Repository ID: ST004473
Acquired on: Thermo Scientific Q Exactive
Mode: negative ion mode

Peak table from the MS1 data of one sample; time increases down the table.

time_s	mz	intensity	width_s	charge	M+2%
1055	99.038	2.6e5	5	-	-
1055	623.969	2.5e5	5	-	-
1055	905.009	2.4e5	7	-	-
1055	591.971	2.3e5	5	-	-
1055	717.994	2.2e5	3	-	-
1055	534.982	1.8e5	4	-	-
1055	210.000	1.7e5	12	-	-
1055	908.918	1.7e5	6	-	-
1055	681.948	1.5e5	3	-	-
1055	411.253	1.2e5	3	-	-
1056	651.937	3.3e5	5	-	-
1056	183.013	3.2e5	11	-	-
1056	688.945	3.0e5	5	-	-
1056	486.006	2.7e5	5	-	-
1056	248.997	2.0e5	8	-	-
1056	741.981	1.9e5	2	-	-
1056	546.962	1.8e5	9	-	-
1056	532.954	1.7e5	4	-	-
1056	365.964	1.6e5	11	-	-
1056	693.439	1.4e5	4	-	-
1056	138.988	1.4e5	8	-	-
1056	682.937	1.4e5	7	-	-
1056	443.996	1.3e5	5	-	-
1056	602.977	3.2e5	4	-	-
1056	120.016	2.4e5	5	-	-
1056	934.952	2.0e5	5	-	-
1056	696.932	2.0e5	6	-	-
1056	505.972	1.7e5	3	-	-
1056	578.952	1.4e5	6	-	-
1057	599.958	3.4e5	9	-	-
1057	98.975	2.9e5	18	-	-
1057	606.941	1.8e5	3	-	-
1057	778.935	1.8e5	4	-	-
1057	236.065	1.5e5	13	-	-
1057	478.974	1.4e5	7	-	-
1057	265.075	1.2e5	3	-	-
1057	137.028	9.9e4	2	-	-
1058	630.960	2.8e5	8	-	-
1058	493.985	2.7e5	8	-	-
1058	712.963	2.6e5	5	-	-
1058	442.964	2.6e5	4	-	-
1058	130.060	2.5e5	9	-	-
1058	533.985	2.5e5	4	-	-
1058	568.986	1.9e5	4	-	-
1058	142.075	1.7e5	6	-	-
1058	565.940	1.7e5	2	-	-
1058	660.955	1.6e5	3	-	-
1058	422.968	1.5e5	6	-	-
1058	140.799	1.4e5	6	-	-
1058	590.942	1.3e5	5	-	-
1058	509.968	1.3e5	3	-	-
1058	361.993	1.3e5	8	-	-
1058	203.032	1.1e5	14	-	-
1058	466.954	4.3e5	5	-	-
1058	704.920	4.3e5	6	-	-
1058	548.957	4.1e5	5	-	-
1058	475.950	3.9e5	6	-	-
1058	536.947	3.2e5	5	-	-
1058	180.931	3.1e5	24	-	-
1058	528.932	2.9e5	3	-	-
1058	495.946	2.2e5	3	1	-
1058	662.909	2.2e5	4	-	-
1058	744.911	1.8e5	4	-	-
1058	329.980	1.8e5	7	-	-
1058	575.987	1.7e5	3	-	-
1058	646.877	1.5e5	5	-	-
1058	600.934	1.5e5	5	-	-
1058	654.921	1.3e5	4	-	-
1058	728.881	1.2e5	4	-	-
1059	340.990	1.7e5	4	-	-
1059	101.010	1.5e5	13	-	-
1059	470.925	1.5e5	5	-	-
1059	674.951	1.5e5	6	-	-
1059	454.945	1.5e5	3	-	-
1059	245.997	1.5e5	10	-	-
1059	507.926	1.3e5	3	-	-
1059	552.928	1.1e5	4	-	-
1059	462.938	1.0e5	7	-	-
1059	299.006	1.0e5	13	-	-
1059	638.890	7.7e4	3	-	-
1059	196.994	4.3e5	3	-	-
1059	181.087	3.2e5	17	-	-
1059	196.983	3.0e5	10	-	-
1059	532.925	2.8e5	5	-	-
1059	614.929	2.6e5	5	-	-
1059	487.930	2.2e5	4	-	-
1059	330.964	2.2e5	7	-	-
1059	380.935	1.7e5	6	-	-
1059	572.918	1.6e5	2	-	-
1059	280.969	1.2e5	7	-	-
1059	232.965	1.1e5	6	-	-
1059	212.090	8.5e4	5	-	-
1059	411.253	7.9e4	2	-	-
1059	435.944	7.0e4	4	-	-
1060	540.912	4.3e5	6	-	-
1060	222.915	4.2e5	3	-	-
1060	384.951	3.8e5	6	-	-
1060	101.981	3.6e5	2	-	-
1060	436.928	2.9e5	6	-	-
1060	412.967	2.6e5	11	-	-
1060	450.922	2.4e5	6	-	-
1060	518.930	1.9e5	5	-	-
1060	388.922	1.9e5	6	-	-
1060	580.905	1.8e5	5	-	-
1060	96.977	1.7e5	3	-	-
1060	498.902	1.7e5	2	-	-
1060	564.874	1.6e5	5	-	-
1060	232.979	1.6e5	5	-	-
1060	232.924	1.5e5	2	-	-
1060	173.957	1.5e5	3	-	-
1060	166.994	1.2e5	15	-	-
1060	426.935	1.1e5	6	-	-
1060	138.970	8.8e4	3	-	-
1060	427.965	8.4e4	3	-	-
1060	533.977	7.5e4	3	-	-
1060	452.984	7.3e4	3	-	-
1060	517.946	6.9e4	4	-	-
1060	240.992	6.9e4	6	-	-
1060	458.910	4.3e5	5	-	-
1060	83.025	3.4e5	5	-	-
1060	180.932	2.4e5	3	-	-
1060	141.966	1.8e5	3	-	-
1060	248.960	1.6e5	11	-	-
1060	369.972	1.5e5	4	-	-
1060	508.938	1.2e5	5	-	-
1060	490.915	1.1e5	4	-	-
1060	542.892	8.4e4	2	-	-
1060	143.999	6.8e4	6	-	-
1061	368.919	3.1e5	6	-	-
1061	326.909	1.6e5	5	-	-
1061	482.871	1.4e5	6	-	-
1061	410.904	1.2e5	4	-	-
1061	264.953	1.0e5	4	-	-
1061	492.907	9.4e4	5	-	-
1061	320.914	8.4e4	9	-	-
1061	322.950	6.2e4	4	-	-
1061	440.861	5.9e4	6	-	-
1061	287.969	5.8e4	4	-	-
1062	144.975	4.3e5	14	-	-
1062	416.899	2.2e5	6	-	-
1062	201.020	1.9e5	21	-	-
1062	354.925	1.7e5	7	-	-
1062	247.106	1.4e5	2	-	-
1062	158.939	1.2e5	5	-	-
1062	164.978	1.1e5	11	-	-
1062	177.983	9.8e4	15	-	-
1062	392.881	8.4e4	5	-	-
1062	155.065	8.0e4	5	-	-
1062	520.910	6.4e4	3	-	-
1062	247.976	5.7e4	4	-	-
1062	494.886	5.7e4	3	-	-
1062	287.129	4.9e4	4	-	-
1062	114.934	4.8e4	4	-	-
1062	220.945	4.1e5	10	-	-
1062	298.932	2.4e5	21	-	-
1062	400.868	2.2e5	7	-	-
1062	112.052	1.6e5	19	-	-
1062	506.832	7.5e4	5	-	-
1062	80.012	7.0e4	9	-	-
1062	352.006	6.4e4	17	-	-
1062	440.886	6.3e4	6	-	-
1062	378.886	5.8e4	5	-	-
1062	367.882	5.7e4	9	-	-
1062	284.962	5.1e4	6	-	-
1063	268.924	4.3e5	8	-	-
1063	334.896	3.7e5	6	-	-
1063	286.916	3.0e5	7	-	-
1063	306.919	2.0e5	10	-	-
1063	141.000	2.0e5	3	-	-
1063	198.965	2.0e5	10	-	-
1063	206.950	1.6e5	12	-	-
1063	356.904	1.1e5	6	-	-
1063	438.907	9.2e4	4	-	-
1063	312.914	8.9e4	5	-	-
1063	412.883	8.5e4	6	-	-
1063	346.911	7.3e4	9	-	-
1063	256.996	6.6e4	28	-	-
1063	328.901	5.9e4	3	-	-
1063	460.889	4.8e4	2	-	-
1063	350.870	4.8e4	3	-	-
1063	98.975	2.5e5	4	-	-
1063	99.046	9.1e4	5	-	-
1063	176.044	7.4e4	30	-	-
1063	204.876	7.3e4	6	-	-
1063	417.322	5.5e4	4	-	-
1063	264.934	3.9e4	5	-	-
1064	204.913	1.2e5	13	-	-
1064	180.977	7.3e4	16	-	-
1064	113.024	5.9e4	9	-	-
1064	91.030	6.4e4	8	-	-
1065	95.980	3.5e5	8	-	-
1065	272.922	1.3e5	12	-	-
1065	114.980	6.2e4	21	-	-
1065	436.844	4.1e4	17	-	-
1066	97.000	2.1e5	7	-	-
1066	264.908	1.2e5	12	-	-
1066	244.906	1.1e5	10	-	-
1066	202.953	1.0e5	10	-	-
1066	254.961	8.7e4	8	-	-
1066	121.031	8.0e4	19	-	-
1066	78.981	7.5e4	6	-	-
1066	180.952	6.7e4	23	-	-
1066	179.049	5.9e4	14	-	-
1066	220.918	5.8e4	10	-	-
1066	258.047	5.4e4	10	-	-
1066	177.987	4.7e4	11	-	-
1066	138.999	4.0e4	12	-	-
1066	224.916	1.6e5	18	-	-
1066	96.960	1.4e5	7	-	-
1066	178.934	1.2e5	13	-	-
1066	214.939	8.5e4	22	-	-
1067	182.988	9.3e4	17	-	-
1067	178.963	7.2e4	13	-	-
1067	330.880	5.7e4	16	-	-
1067	82.003	4.6e4	6	-	-
1067	129.056	3.2e5	4	-	-
1067	278.932	8.7e4	9	-	-
1067	198.937	6.4e4	12	-	-
1067	99.046	6.0e4	5	-	-
1068	155.065	6.0e4	6	-	-
1068	122.968	4.8e4	10	-	-
1068	134.973	3.1e5	23	-	-
1068	98.974	1.9e5	14	-	-
1068	179.976	1.1e5	23	-	-
1069	94.951	9.9e4	15	-	-
1069	158.944	7.7e4	19	-	-
1069	154.940	5.3e4	23	-	-
1070	77.015	9.7e4	71	-	-
1070	128.045	7.9e4	31	-	-
1070	99.046	6.8e4	5	-	-
1070	107.025	4.5e4	7	-	-
1070	159.009	5.5e4	11	-	-
1070	145.971	3.9e4	22	-	-
1071	96.939	1.7e5	5	-	-
1071	180.933	5.2e4	4	-	-
1071	222.915	4.7e4	4	-	-
1071	179.050	3.9e4	6	-	-
1072	78.981	7.9e4	4	-	-
1073	97.000	2.4e5	5	-	-
1073	95.010	9.7e4	12	-	-
1073	136.962	7.2e4	41	-	-
1074	140.965	2.3e5	4	-	-
1074	118.951	1.5e5	29	-	-
1074	99.046	7.3e4	7	-	-
1075	96.939	2.3e5	15	-	-
1076	97.000	2.5e5	5	-	-
1077	99.038	9.7e4	4	-	-
1077	78.982	7.3e4	6	-	-
1078	96.939	2.7e5	5	-	-
1078	96.960	1.7e5	10	-	-
1078	78.936	9.1e4	6	-	-
1079	155.065	7.7e4	9	-	-
1080	178.963	5.6e4	5	-	-
1080	98.974	1.6e5	17	-	-
1080	98.975	1.0e5	7	-	-
1080	145.155	7.9e4	4	-	-
1080	114.936	4.7e4	20	-	-
1081	145.042	1.7e5	5	-	-
1081	173.031	6.6e4	5	-	-
1082	96.939	2.2e5	5	-	-
1082	365.051	9.1e4	47	-	-
1082	97.000	2.6e5	5	-	-
1083	145.154	2.4e5	4	-	-
1083	95.010	1.1e5	15	-	-
1083	78.981	8.9e4	10	-	-
1083	291.055	5.4e4	15	-	-
1083	143.083	4.5e4	16	-	-
1083	181.059	4.8e4	14	-	-
1083	178.963	3.9e4	8	-	-
1084	267.094	1.9e5	15	1	-
1084	140.962	1.4e5	2	-	-
1084	185.091	4.3e5	17	1	-
1084	229.080	2.2e5	18	-	-
1084	131.035	6.7e4	4	-	-
1084	333.066	4.7e4	14	-	-
1085	195.086	4.5e5	21	-	-
1085	145.042	3.0e5	13	1	-
1085	173.031	1.5e5	13	-	-
1085	155.065	1.3e5	8	-	-
1085	94.951	1.1e5	4	-	-
1085	78.936	8.7e4	5	-	-
1085	154.940	5.2e4	13	-	-
1086	173.177	1.4e5	3	-	-
1086	235.079	8.6e4	18	-	-
1087	97.000	2.7e5	11	-	-
1087	230.076	2.7e5	17	1	-
1087	293.063	2.1e5	23	-	-
1087	309.105	1.3e5	16	-	-
1087	277.089	9.7e4	18	-	-
1087	347.060	9.2e4	18	-	-
1087	96.985	7.4e4	34	-	-
1087	337.111	6.2e4	18	-	-
1087	385.016	4.7e4	35	-	-
1087	265.057	3.8e5	24	1	-
1087	178.060	3.1e5	22	1	-
1087	96.960	2.0e5	33	-	-
1087	174.101	1.6e5	25	-	-
1087	239.040	1.2e5	17	-	-
1087	243.075	1.1e5	21	-	-
1087	313.186	9.6e4	18	-	-
1087	301.051	4.2e4	16	-	-
1087	315.045	4.1e4	19	-	-
1088	271.081	2.1e5	26	-	-
1088	93.046	8.5e4	24	-	-
1088	98.975	7.1e4	9	-	-
1088	99.046	7.0e4	15	-	-
1088	375.066	5.3e4	23	-	-
1089	96.939	2.5e5	11	-	-
1089	147.102	1.1e5	21	-	-
1089	257.087	4.8e4	17	-	-
1090	132.086	2.1e5	25	-	-
1090	112.052	1.7e5	20	-	-
1090	140.964	4.5e5	14	-	-
1090	156.078	3.4e5	23	-	-
1090	110.072	4.3e4	27	-	-
1092	141.069	1.2e5	6	-	-
1092	341.192	8.4e4	18	-	-
1092	97.000	2.6e5	11	-	-
1092	241.086	1.0e5	29	-	-
1092	217.058	5.6e4	33	-	-
1093	98.974	1.7e5	14	-	-
1094	112.052	1.6e5	11	-	-
1094	175.108	4.7e4	26	-	-
1096	145.043	2.5e5	19	-	-
1096	173.032	1.2e5	17	-	-
1096	131.035	7.0e4	14	-	-
1098	141.071	3.2e5	5	-	-
1098	173.178	1.3e5	20	-	-
1098	131.131	4.8e4	20	-	-
1099	94.951	1.2e5	11	-	-
1099	78.937	9.3e4	14	-	-
1099	96.985	5.9e4	7	-	-
1100	145.041	9.2e4	5	-	-
1100	154.941	4.0e4	7	-	-
1101	121.031	8.0e4	7	-	-
1101	155.065	7.7e4	6	-	-
1101	173.176	6.6e4	7	-	-
1102	145.153	1.1e5	7	-	-
1103	98.974	1.5e5	9	-	-
1105	96.985	6.0e4	4	-	-
1106	97.000	2.8e5	7	-	-
1106	95.010	1.2e5	15	-	-
1106	78.981	9.3e4	31	-	-
1108	140.963	2.5e5	4	-	-
1108	173.031	6.6e4	19	-	-
1108	155.065	6.6e4	7	-	-
1110	97.000	2.8e5	6	-	-
1110	112.052	1.5e5	14	-	-
1111	173.032	4.1e4	8	-	-
1112	96.939	2.8e5	9	-	-
1112	91.030	1.1e5	19	-	-
1112	145.042	8.7e4	7	-	-
1112	145.043	6.6e4	5	-	-
1114	97.000	2.8e5	7	-	-
1114	96.960	1.7e5	2	-	-
1114	145.041	4.5e4	5	-	-
1114	140.964	2.0e5	8	-	-
1114	94.951	1.1e5	8	-	-
1114	78.937	8.5e4	8	-	-
1115	98.974	1.6e5	10	-	-
1115	96.985	6.6e4	4	-	-
1115	154.941	4.4e4	8	-	-
1117	145.154	7.7e4	12	-	-
1118	155.065	5.6e4	3	-	-
1119	94.951	1.2e5	5	-	-
1119	278.001	1.1e5	50	-	-
1119	78.936	8.9e4	5	-	-
1119	154.940	5.3e4	14	-	-
1121	247.990	4.9e4	43	-	-
1122	141.071	1.8e5	5	-	-
1122	96.985	6.4e4	9	-	-
1123	145.042	5.0e4	12	-	-
1123	121.031	7.1e4	13	-	-
1125	97.000	2.3e5	3	-	-
1128	96.939	2.7e5	16	-	-
1129	141.070	1.6e5	3	-	-
1134	96.960	1.9e5	9	-	-
1134	122.025	3.9e4	4	-	-
1135	91.030	1.6e5	19	-	-
1137	91.030	1.6e5	3	-	-
